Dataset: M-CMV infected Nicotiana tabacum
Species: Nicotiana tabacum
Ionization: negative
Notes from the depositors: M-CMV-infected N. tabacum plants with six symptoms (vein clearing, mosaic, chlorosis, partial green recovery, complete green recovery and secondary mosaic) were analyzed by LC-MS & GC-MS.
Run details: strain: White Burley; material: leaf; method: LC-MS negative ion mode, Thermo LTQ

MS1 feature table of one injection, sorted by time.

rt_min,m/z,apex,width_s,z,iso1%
5.91,743.7,8.7e3,4,-,-
5.92,718.7,2.0e4,16,-,-
5.92,618.7,1.3e4,27,-,-
5.92,372.9,1.2e4,4,-,-
5.92,446.5,6.1e4,51,-,-
5.92,636.9,8.2e3,19,-,-
5.92,668.6,7.4e3,12,-,-
5.93,480.5,1.4e5,2,1,33
5.93,542.0,4.8e4,2,1,28
5.93,681.5,1.3e4,5,1,45
5.93,649.8,1.0e4,39,-,-
5.93,556.0,1.0e4,2,-,-
5.93,397.0,9.9e3,2,-,-
5.93,829.7,6.6e3,5,-,-
5.93,353.2,6.3e3,3,-,-
5.94,885.4,1.0e4,8,-,-
5.94,909.4,9.9e3,5,1,68
5.94,106.2,8.7e3,15,-,-
5.94,406.7,1.4e4,20,-,-
5.94,831.0,9.4e3,6,-,-
5.96,667.6,6.6e3,24,-,-
5.97,887.2,1.9e4,8,-,-
5.97,872.3,1.2e4,17,-,-
5.97,819.7,1.1e4,8,1,65
5.99,94.9,9.0e3,49,-,-
6.00,186.1,3.3e4,90,-,-
6.01,397.0,9.1e3,3,-,-
6.02,873.1,1.2e4,3,-,-
6.03,886.3,2.1e4,19,-,-
6.05,907.4,9.5e3,4,1,48
6.05,383.5,6.0e3,4,-,-
6.06,861.3,6.8e3,7,-,-
6.09,669.5,1.1e4,5,-,-
6.11,159.1,1.6e4,27,-,-
6.11,592.7,1.2e4,22,-,-
6.11,637.6,6.1e3,10,-,-
6.12,837.6,2.5e4,3,1,45
6.13,373.2,2.6e4,2,-,-
6.13,329.1,1.5e4,3,1,26
6.14,860.3,1.1e4,20,1,71
6.14,173.0,2.7e4,53,-,-
6.14,632.7,1.0e4,24,-,-
6.17,311.4,1.1e4,3,1,31
6.18,111.9,4.7e4,200,-,-
6.20,858.6,9.3e3,3,-,-
6.20,695.5,2.4e4,4,1,45
6.20,165.0,1.6e4,193,-,-
6.20,644.8,1.4e4,18,-,-
6.20,790.7,1.3e4,27,-,-
6.20,106.2,1.3e4,2,-,-
6.20,719.7,9.5e3,5,-,-
6.20,834.7,7.4e3,33,-,-
6.20,709.5,5.9e3,23,-,-
6.21,406.7,9.6e3,2,-,-
6.21,848.4,9.2e3,21,1,54
6.21,818.9,6.3e3,16,-,-
6.21,937.4,6.1e3,9,-,-
6.21,667.2,5.9e3,3,-,-
6.22,743.6,8.1e4,4,1,53
6.22,859.2,2.2e4,10,-,-
6.22,873.7,2.1e4,4,-,-
6.22,845.4,1.3e4,21,1,72
6.22,885.2,7.1e3,10,-,-
6.23,373.0,1.7e5,2,1,19
6.23,329.0,1.1e5,2,1,20
6.23,255.3,8.0e4,2,1,15
6.23,372.4,4.3e4,3,-,-
6.23,135.0,2.2e4,2,-,-
6.23,91.0,2.0e4,3,-,-
6.23,742.9,2.2e4,4,-,-
6.23,819.4,7.9e3,9,-,-
6.23,371.4,6.4e3,3,-,-
6.24,859.4,1.0e4,2,-,-
6.24,817.8,6.1e3,5,-,-
6.24,819.7,5.9e3,5,-,-
6.24,693.5,5.9e3,4,1,64
6.25,741.6,2.1e4,3,-,-
6.26,144.9,4.2e4,13,-,-
6.30,228.8,6.9e3,8,-,-
6.33,92.3,1.2e4,15,-,-
